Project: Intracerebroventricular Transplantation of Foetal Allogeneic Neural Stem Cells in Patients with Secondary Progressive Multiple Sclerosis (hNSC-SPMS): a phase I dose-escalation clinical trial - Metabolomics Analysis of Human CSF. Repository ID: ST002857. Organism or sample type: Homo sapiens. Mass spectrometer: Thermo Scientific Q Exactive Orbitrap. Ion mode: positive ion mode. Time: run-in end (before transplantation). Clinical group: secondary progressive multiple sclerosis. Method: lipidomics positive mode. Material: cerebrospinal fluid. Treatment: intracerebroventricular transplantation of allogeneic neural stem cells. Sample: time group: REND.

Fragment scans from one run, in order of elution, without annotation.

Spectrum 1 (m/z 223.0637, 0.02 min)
- strong [33-100%]: 223.0647
- medium [8-33%]: 134.9964	147.8790	205.1352	207.0327

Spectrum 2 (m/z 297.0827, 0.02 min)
- strong [33-100%]: 281.0525	283.0298
- medium [8-33%]: 84.9557	89.1163	91.0582	98.0633	225.0436	256.2629	266.9971

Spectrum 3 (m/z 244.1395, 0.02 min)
- strong [33-100%]: 119.0191	137.0295	142.0349	161.0658	179.0762
- medium [8-33%]: 101.0089	160.0454
- weak [0-8%]: 161.0452	179.0396	184.0821

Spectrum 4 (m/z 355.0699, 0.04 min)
- strong [33-100%]: 91.0581	285.0097
- medium [8-33%]: 54.5510	55.5270	85.4668	95.0336

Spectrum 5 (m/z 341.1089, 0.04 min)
- strong [33-100%]: 299.0609
- medium [8-33%]: 72.9726	122.8457	246.1686

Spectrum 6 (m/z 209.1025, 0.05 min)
- strong [33-100%]: 135.0806	167.0553
- medium [8-33%]: 149.0236	149.0449
- weak [0-8%]: 54.9772	93.0473	169.0352	170.9107	209.1019

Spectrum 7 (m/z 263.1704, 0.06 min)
- strong [33-100%]: 119.0194	137.0295	161.0659	179.0759
- medium [8-33%]: 81.1129	104.9929

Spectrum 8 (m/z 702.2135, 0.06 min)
- strong [33-100%]: 50.0795	73.0802	134.8539	236.1511	355.0704	416.8138

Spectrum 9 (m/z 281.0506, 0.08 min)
- strong [33-100%]: 104.0426	124.1192	133.0923	264.8817

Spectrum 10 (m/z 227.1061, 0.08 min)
- strong [33-100%]: 121.0166	139.0272	144.0321	162.0428	163.0638	181.0740
- medium [8-33%]: 124.0320	167.0558
- weak [0-8%]: 50.9711	55.9102

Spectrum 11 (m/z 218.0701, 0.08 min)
- strong [33-100%]: 86.0974	98.9758	116.9861	134.9971	207.1367

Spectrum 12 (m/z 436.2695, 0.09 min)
- strong [33-100%]: 95.6196	116.5938	184.0723	209.1172	210.3377	299.2323
- medium [8-33%]: 50.1847	58.3681	70.5166

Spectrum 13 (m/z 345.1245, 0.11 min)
- strong [33-100%]: 261.0307
- medium [8-33%]: 68.3832	71.6477	85.3806	93.4269	101.3601	157.2986

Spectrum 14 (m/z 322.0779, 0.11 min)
- strong [33-100%]: 57.6088	143.4326	148.7984	219.6861	299.0614
- medium [8-33%]: 50.8103	53.8701	100.3554

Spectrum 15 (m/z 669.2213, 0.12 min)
- strong [33-100%]: 59.0613	77.9797	137.8311	152.8307	258.2244	270.2695	522.4475

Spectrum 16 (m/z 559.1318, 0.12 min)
- strong [33-100%]: 90.9046	102.8897	123.0294	377.7440	405.8807	484.0790	525.4645

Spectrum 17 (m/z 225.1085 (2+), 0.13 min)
- strong [33-100%]: 119.0192	137.0295	142.0350	160.0455	161.0658	179.0764
- weak [0-8%]: 101.0085	124.0248	184.0820	227.0401

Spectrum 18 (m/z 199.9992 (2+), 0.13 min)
- strong [33-100%]: 98.9759	116.9862	134.9966	153.0070	176.9825
- medium [8-33%]: 114.9829	132.9933	153.9672	158.0124	158.9721

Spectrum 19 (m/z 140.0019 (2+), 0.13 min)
- strong [33-100%]: 98.9758	116.9861	134.9965
- medium [8-33%]: 56.9657	116.9724	135.0496	153.0062
- weak [0-8%]: 59.4604	88.1321	102.1498

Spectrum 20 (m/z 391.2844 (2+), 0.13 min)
- strong [33-100%]: 149.0230
- medium [8-33%]: 51.7107	85.3683	120.7009	121.4753	261.9070	264.7886	295.6430	306.7383	406.0564

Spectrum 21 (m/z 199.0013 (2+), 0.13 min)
- strong [33-100%]: 175.9852
- medium [8-33%]: 62.0587	69.3935	98.9756	116.9724	116.9858	131.9959	132.0385	134.9958	152.9686

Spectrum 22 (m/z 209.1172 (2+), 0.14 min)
- strong [33-100%]: 135.0803	167.0553
- medium [8-33%]: 149.0440
- weak [0-8%]: 119.7591	123.8757	148.3905	149.0235	151.0139	167.9243	219.8728

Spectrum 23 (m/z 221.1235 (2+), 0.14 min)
- strong [33-100%]: 53.2261	56.7698	62.6286	102.3565	119.0189	137.0297	141.0077	149.3239

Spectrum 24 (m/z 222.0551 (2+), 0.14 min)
- strong [33-100%]: 98.9759	116.9862	134.9964	158.0126
- medium [8-33%]: 140.0020	153.0070
- weak [0-8%]: 142.4992	176.0233	188.8940	194.6402

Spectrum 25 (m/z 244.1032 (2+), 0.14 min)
- strong [33-100%]: 119.0192	137.0295	142.0350	160.0455	161.0658	179.0764
- weak [0-8%]: 101.0092	161.0404	179.0529	184.0817

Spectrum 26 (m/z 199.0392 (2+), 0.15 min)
- strong [33-100%]: 116.9722	175.9854
- medium [8-33%]: 98.9761	116.9863	131.9960	134.9965	135.0322	152.9692	161.8569	206.3291

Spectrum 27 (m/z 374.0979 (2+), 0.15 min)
- strong [33-100%]: 56.8108	65.9647	68.7458	73.3504	91.0581	94.0284	168.6849	224.6791	288.0063

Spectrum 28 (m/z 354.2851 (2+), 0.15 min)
- strong [33-100%]: 82.0399	92.9467	103.0757	125.9989	145.5101
- medium [8-33%]: 60.4380	64.8555	107.5913

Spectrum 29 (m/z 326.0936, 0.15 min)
- strong [33-100%]: 261.0304
- medium [8-33%]: 58.7498	62.1065	78.2461	82.3057	94.6384	110.6667	114.1883	120.0679	132.1652

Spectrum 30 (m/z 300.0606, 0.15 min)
- strong [33-100%]: 75.6999	76.6572	81.3052	83.4081	83.5341	87.0933	128.3926	199.1570	300.0623

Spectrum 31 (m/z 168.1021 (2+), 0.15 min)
- strong [33-100%]: 109.0653	126.0915	168.1017
- medium [8-33%]: 51.1811	86.0970	86.1383	138.5690	151.0753	182.5851

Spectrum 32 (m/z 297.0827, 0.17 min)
- strong [33-100%]: 80.9485	162.9983	181.0085	283.0310
- medium [8-33%]: 62.9827	82.9456	132.9875	160.8817	178.0811	225.0436

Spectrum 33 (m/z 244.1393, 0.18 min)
- strong [33-100%]: 203.0525
- weak [0-8%]: 119.0190

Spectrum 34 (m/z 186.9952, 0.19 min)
- strong [33-100%]: 104.9927

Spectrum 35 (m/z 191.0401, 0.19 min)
- strong [33-100%]: 191.0402
- medium [8-33%]: 173.0297
- weak [0-8%]: 62.9826	167.0553

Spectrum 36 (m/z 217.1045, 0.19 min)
- strong [33-100%]: 217.1046
- weak [0-8%]: 80.9484	96.9223	98.9194	135.0030	176.0407	176.0657

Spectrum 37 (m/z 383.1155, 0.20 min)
- strong [33-100%]: 203.0526
- weak [0-8%]: 62.9827	82.9456

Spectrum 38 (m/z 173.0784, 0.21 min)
- strong [33-100%]: 173.0784
- weak [0-8%]: 74.9552	109.1014	132.0777

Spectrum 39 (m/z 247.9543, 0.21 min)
- strong [33-100%]: 82.9456	104.9928	105.9961
- weak [0-8%]: 80.0143	170.0323

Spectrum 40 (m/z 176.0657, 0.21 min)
- strong [33-100%]: 134.0189	135.0029	176.0655
- medium [8-33%]: 62.9825	86.9935	158.0298
- weak [0-8%]: 123.8630

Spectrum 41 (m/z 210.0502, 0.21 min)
- strong [33-100%]: 210.0507
- medium [8-33%]: 100.0558	146.0194	194.7942

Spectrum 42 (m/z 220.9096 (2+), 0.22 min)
- strong [33-100%]: 80.9485
- medium [8-33%]: 104.9927

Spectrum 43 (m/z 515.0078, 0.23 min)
- strong [33-100%]: 104.9927	186.9953	268.9982
- medium [8-33%]: 128.9536
- weak [0-8%]: 80.9484

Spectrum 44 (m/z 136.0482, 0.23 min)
- strong [33-100%]: 136.0481
- weak [0-8%]: 91.0549

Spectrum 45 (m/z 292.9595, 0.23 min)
- strong [33-100%]: 128.9536

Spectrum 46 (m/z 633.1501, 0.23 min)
- strong [33-100%]: 80.9485	104.9926	128.9536	186.9952	244.9537	246.9518	268.9988
- medium [8-33%]: 82.9456	292.9586	633.1437

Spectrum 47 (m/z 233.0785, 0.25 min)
- strong [33-100%]: 233.0796
- medium [8-33%]: 51.9385	72.0372	80.9485	82.9456	111.8701	156.9846	174.9959	191.0413	192.0430

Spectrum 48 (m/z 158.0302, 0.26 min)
- strong [33-100%]: 140.1073
- medium [8-33%]: 51.0779	82.0654	114.0934

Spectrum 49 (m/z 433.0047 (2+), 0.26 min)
- strong [33-100%]: 104.9927	186.9953
- medium [8-33%]: 80.9485	82.9455
- weak [0-8%]: 128.9535	138.9066	140.9037	196.8654	198.8620	268.9981

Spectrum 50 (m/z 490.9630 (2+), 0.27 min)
- strong [33-100%]: 80.9485	104.9927	186.9954	244.9540
- medium [8-33%]: 82.9456	128.9536	196.8649	198.8622	256.8206	268.9984

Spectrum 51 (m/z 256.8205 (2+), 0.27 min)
- strong [33-100%]: 80.9485
- medium [8-33%]: 82.9455
- weak [0-8%]: 138.9063	140.9035

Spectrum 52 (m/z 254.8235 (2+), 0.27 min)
- strong [33-100%]: 80.9485
- medium [8-33%]: 138.9065

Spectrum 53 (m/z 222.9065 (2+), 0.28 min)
- strong [33-100%]: 80.9485	82.9456
- medium [8-33%]: 104.9927	225.0426
- weak [0-8%]: 140.9035	164.9205

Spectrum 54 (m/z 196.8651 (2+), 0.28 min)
- strong [33-100%]: 80.9485

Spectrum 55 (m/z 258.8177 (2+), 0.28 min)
- strong [33-100%]: 80.9485	82.9456
- medium [8-33%]: 140.9035
- weak [0-8%]: 138.9063	142.9008	154.9690

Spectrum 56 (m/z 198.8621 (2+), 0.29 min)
- strong [33-100%]: 80.9485	82.9456

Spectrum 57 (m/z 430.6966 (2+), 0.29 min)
- strong [33-100%]: 80.9485
- medium [8-33%]: 82.9455	138.9063	196.8650	198.8622	256.8204
- weak [0-8%]: 140.9037	254.8231

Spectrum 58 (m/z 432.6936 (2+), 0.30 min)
- strong [33-100%]: 104.9927	186.9953
- medium [8-33%]: 80.9486	82.9455	128.9536
- weak [0-8%]: 138.9063	140.9040	196.8653	198.8621	268.9983

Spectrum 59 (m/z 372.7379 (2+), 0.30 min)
- strong [33-100%]: 80.9485
- medium [8-33%]: 82.9455	91.0578	138.9064	140.9036	196.8649	198.8623
- weak [0-8%]: 256.8184	286.0081	320.7970

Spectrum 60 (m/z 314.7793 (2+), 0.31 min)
- strong [33-100%]: 80.9486
- medium [8-33%]: 82.9455
- weak [0-8%]: 62.9827	138.9066	140.9039	150.9770	150.9978	156.9846	174.9953	198.8620

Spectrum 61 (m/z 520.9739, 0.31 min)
- strong [33-100%]: 128.9534	135.0028
- medium [8-33%]: 62.9826	80.9484	98.9194	104.9927	178.9006	186.9952	251.9729	373.2176

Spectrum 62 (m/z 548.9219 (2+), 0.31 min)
- strong [33-100%]: 80.9485	104.9928	128.9537	186.9955	244.9539
- medium [8-33%]: 162.9508	268.9982
- weak [0-8%]: 220.9100	256.8201	268.9155

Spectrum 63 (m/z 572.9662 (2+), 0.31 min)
- strong [33-100%]: 80.9485	104.9927	128.9536	186.9953	244.9539	268.9982
- weak [0-8%]: 162.9512	268.9156	292.9590	446.0927

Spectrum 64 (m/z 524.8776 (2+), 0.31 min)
- strong [33-100%]: 80.9486	104.9927	128.9536	186.9956	244.9539
- medium [8-33%]: 162.9514	220.9088	268.9981
- weak [0-8%]: 161.9574	244.9776

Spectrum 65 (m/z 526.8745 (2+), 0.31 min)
- strong [33-100%]: 80.9485	104.9927	128.9536	186.9953	244.9538
- medium [8-33%]: 82.9456	162.9509	222.9062	246.9506	268.9974

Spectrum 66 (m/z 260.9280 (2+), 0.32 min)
- strong [33-100%]: 96.9223
- medium [8-33%]: 62.9826	80.9485	82.9456
- weak [0-8%]: 120.9665

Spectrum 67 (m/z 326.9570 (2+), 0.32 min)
- strong [33-100%]: 80.9485	104.9927	128.9536
- medium [8-33%]: 162.9507	186.9955	244.9541
- weak [0-8%]: 62.9825	163.0340

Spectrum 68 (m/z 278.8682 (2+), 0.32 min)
- strong [33-100%]: 80.9485
- medium [8-33%]: 104.9928
- weak [0-8%]: 62.9826	114.8932	138.9064	220.9099

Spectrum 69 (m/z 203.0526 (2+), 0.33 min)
- strong [33-100%]: 62.9826	203.0525
- weak [0-8%]: 80.9485	82.9454	120.9406	120.9664

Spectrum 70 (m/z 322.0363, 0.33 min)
- strong [33-100%]: 158.0301
- weak [0-8%]: 80.9486	104.9927	176.0414	240.0322	299.0614

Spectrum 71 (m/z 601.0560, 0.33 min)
- strong [33-100%]: 128.9537	191.0401	295.0243
- medium [8-33%]: 96.9223	104.9925	144.9275	191.0766	231.0333	273.0447	391.8311

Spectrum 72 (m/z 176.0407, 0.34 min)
- strong [33-100%]: 134.0190	176.0411
- medium [8-33%]: 86.9936	135.0029	158.0303
- weak [0-8%]: 62.9825	65.0114	158.0604	158.8874	167.1819

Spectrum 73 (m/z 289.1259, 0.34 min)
- strong [33-100%]: 62.9826	104.9929	128.9536	289.1262
- medium [8-33%]: 64.9067	80.9488	149.0179

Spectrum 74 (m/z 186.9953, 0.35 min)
- strong [33-100%]: 104.9927

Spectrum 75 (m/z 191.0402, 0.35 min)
- strong [33-100%]: 191.0402
- medium [8-33%]: 173.0297
- weak [0-8%]: 62.9826	149.0231	167.0557

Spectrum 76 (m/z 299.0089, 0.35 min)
- strong [33-100%]: 135.0029
- weak [0-8%]: 62.9826	104.9926

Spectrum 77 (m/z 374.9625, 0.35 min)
- strong [33-100%]: 128.9536

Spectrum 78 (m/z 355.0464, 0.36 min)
- strong [33-100%]: 191.0402
- medium [8-33%]: 91.0578	191.0766
- weak [0-8%]: 62.9826	128.9538	178.8988	213.0230	231.0325	285.0097	348.3938

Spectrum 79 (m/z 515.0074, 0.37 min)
- strong [33-100%]: 104.9927	186.9953	268.9982
- medium [8-33%]: 128.9536
- weak [0-8%]: 292.9591

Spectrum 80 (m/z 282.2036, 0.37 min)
- strong [33-100%]: 250.1775	282.2031
- medium [8-33%]: 200.0404
- weak [0-8%]: 60.0878	113.0564	116.9712	168.0523	210.2287	223.0146

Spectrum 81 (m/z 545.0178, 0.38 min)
- strong [33-100%]: 128.9533	135.0030
- medium [8-33%]: 54.0586	72.9407	104.8952	104.9926	144.9277	299.0093	438.8904

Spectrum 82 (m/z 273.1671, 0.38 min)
- strong [33-100%]: 191.0401	273.1668
- medium [8-33%]: 191.0765	231.0324
- weak [0-8%]: 128.9544	213.0211	265.9609

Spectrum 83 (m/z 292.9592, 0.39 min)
- strong [33-100%]: 128.9536

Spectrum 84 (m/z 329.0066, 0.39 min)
- strong [33-100%]: 104.9927
- medium [8-33%]: 78.9564	82.9457	128.9536	247.0041
- weak [0-8%]: 98.9847	186.9952

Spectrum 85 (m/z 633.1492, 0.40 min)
- strong [33-100%]: 128.9537	186.9951	633.1502
- medium [8-33%]: 80.9484	82.9283	84.9662	104.9933	112.9087	189.2121	551.2470

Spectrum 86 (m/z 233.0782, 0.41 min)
- strong [33-100%]: 233.0787
- medium [8-33%]: 62.1032	63.2211	92.1083	107.6219	119.1821	148.5174	151.5870	159.6763	176.3923

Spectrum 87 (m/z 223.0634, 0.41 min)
- strong [33-100%]: 223.0634
- medium [8-33%]: 80.9486	82.9455	91.0577	207.0318
- weak [0-8%]: 104.9926	108.0443	176.9857	192.9819	209.0118

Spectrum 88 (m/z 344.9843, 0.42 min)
- strong [33-100%]: 104.9927
- medium [8-33%]: 62.9825	128.9537	262.9825
- weak [0-8%]: 71.9224	185.2323	279.8244	285.0370

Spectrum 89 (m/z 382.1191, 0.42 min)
- strong [33-100%]: 62.0434	96.8588	131.0945	188.0016	212.2137	234.1103

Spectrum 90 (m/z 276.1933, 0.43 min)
- strong [33-100%]: 95.8931	110.0591	163.0252	276.1928

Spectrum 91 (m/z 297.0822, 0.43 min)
- strong [33-100%]: 91.0581	225.0419	257.7553	266.9975	281.0488	283.0296

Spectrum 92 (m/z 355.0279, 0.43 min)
- strong [33-100%]: 73.0476	91.0580	128.9536	191.0412	191.0765	285.0103
- medium [8-33%]: 76.0307

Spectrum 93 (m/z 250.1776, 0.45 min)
- strong [33-100%]: 250.1777
- medium [8-33%]: 51.0363	227.0215	229.0017

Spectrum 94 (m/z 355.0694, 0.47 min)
- strong [33-100%]: 91.0579	191.0400	191.0764	285.0090
- medium [8-33%]: 117.1528	129.1646	180.8358

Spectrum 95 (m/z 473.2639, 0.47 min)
- strong [33-100%]: 59.0613

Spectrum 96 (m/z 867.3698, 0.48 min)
- strong [33-100%]: 453.1671
- weak [0-8%]: 128.9539	445.8713	466.4455

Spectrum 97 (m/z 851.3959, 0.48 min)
- strong [33-100%]: 437.1934
- weak [0-8%]: 438.1975

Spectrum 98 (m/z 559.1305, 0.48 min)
- strong [33-100%]: 62.9826	226.9877	559.1278
- medium [8-33%]: 87.8810	104.9927	144.9848

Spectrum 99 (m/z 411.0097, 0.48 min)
- strong [33-100%]: 104.9927	247.0036
- medium [8-33%]: 128.9534	186.9968
- weak [0-8%]: 82.9456	84.0488	93.9371	106.0291

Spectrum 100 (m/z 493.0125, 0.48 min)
- strong [33-100%]: 104.9928	247.0036
- medium [8-33%]: 93.0032	128.9534	186.9947	329.0058	347.7728	471.5510

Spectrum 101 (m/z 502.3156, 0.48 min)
- strong [33-100%]: 88.1127
- weak [0-8%]: 54.0053	60.8709	62.4009	62.6709	87.3079	91.0958	97.4921	221.5083

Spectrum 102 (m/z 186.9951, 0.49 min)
- strong [33-100%]: 104.9927

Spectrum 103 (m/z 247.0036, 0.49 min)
- strong [33-100%]: 104.9927
- medium [8-33%]: 82.9456
- weak [0-8%]: 107.0647

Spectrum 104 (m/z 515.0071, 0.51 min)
- strong [33-100%]: 104.9927	186.9953	268.9985
- weak [0-8%]: 93.9089	128.9536	469.0640

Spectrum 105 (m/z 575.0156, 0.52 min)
- strong [33-100%]: 104.9927	247.0037	329.0067
- medium [8-33%]: 186.9964	520.7752	568.8545

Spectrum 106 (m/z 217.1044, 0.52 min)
- strong [33-100%]: 217.1045
- weak [0-8%]: 112.0873	114.1438	136.9199	194.8565

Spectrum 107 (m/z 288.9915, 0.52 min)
- strong [33-100%]: 64.9782	104.9930
- medium [8-33%]: 70.9526	206.9895	230.2014	233.7600	234.1265

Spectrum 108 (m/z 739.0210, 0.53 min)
- strong [33-100%]: 55.0477	114.0818	117.2389	119.7991	120.1842	125.8244	205.5293	233.4310	504.9251

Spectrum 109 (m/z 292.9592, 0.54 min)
- strong [33-100%]: 128.9536
- weak [0-8%]: 54.3565	69.6226	77.6216	116.1754	155.9021

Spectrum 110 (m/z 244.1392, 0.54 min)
- strong [33-100%]: 119.0192	137.0296	142.0351	161.0658	179.0764
- medium [8-33%]: 160.0453
- weak [0-8%]: 80.8681	101.0088	143.0560	184.0820

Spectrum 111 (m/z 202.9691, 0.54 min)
- strong [33-100%]: 119.0192	137.0295
- medium [8-33%]: 62.9824	161.0663	179.0758
- weak [0-8%]: 101.0092	120.9662

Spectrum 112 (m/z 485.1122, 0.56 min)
- strong [33-100%]: 485.1101
- medium [8-33%]: 58.0498	75.0552	97.8745	129.8778	231.2320	338.7523	349.7003

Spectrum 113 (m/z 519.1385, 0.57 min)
- strong [33-100%]: 85.0409	91.0582	299.0612	437.1915	469.3829

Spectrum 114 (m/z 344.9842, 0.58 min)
- strong [33-100%]: 104.9927
- medium [8-33%]: 262.9823
- weak [0-8%]: 250.0860	258.2824	261.0303	331.3883

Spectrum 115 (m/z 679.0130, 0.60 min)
- strong [33-100%]: 90.8693	152.9863	174.1066	186.9953	268.9984

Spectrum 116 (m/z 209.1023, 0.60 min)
- strong [33-100%]: 135.0803	167.0554
- medium [8-33%]: 149.0227	149.0448
- weak [0-8%]: 56.9043	153.8643	165.9685	169.0344

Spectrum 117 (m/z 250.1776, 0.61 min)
- strong [33-100%]: 99.0013	191.9052	227.0223	229.0006	250.1778
- medium [8-33%]: 61.0880	91.1053

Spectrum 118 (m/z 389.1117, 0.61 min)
- strong [33-100%]: 56.0508	104.9928	244.0493	247.0031	257.9562	292.9138	346.3310	382.2208
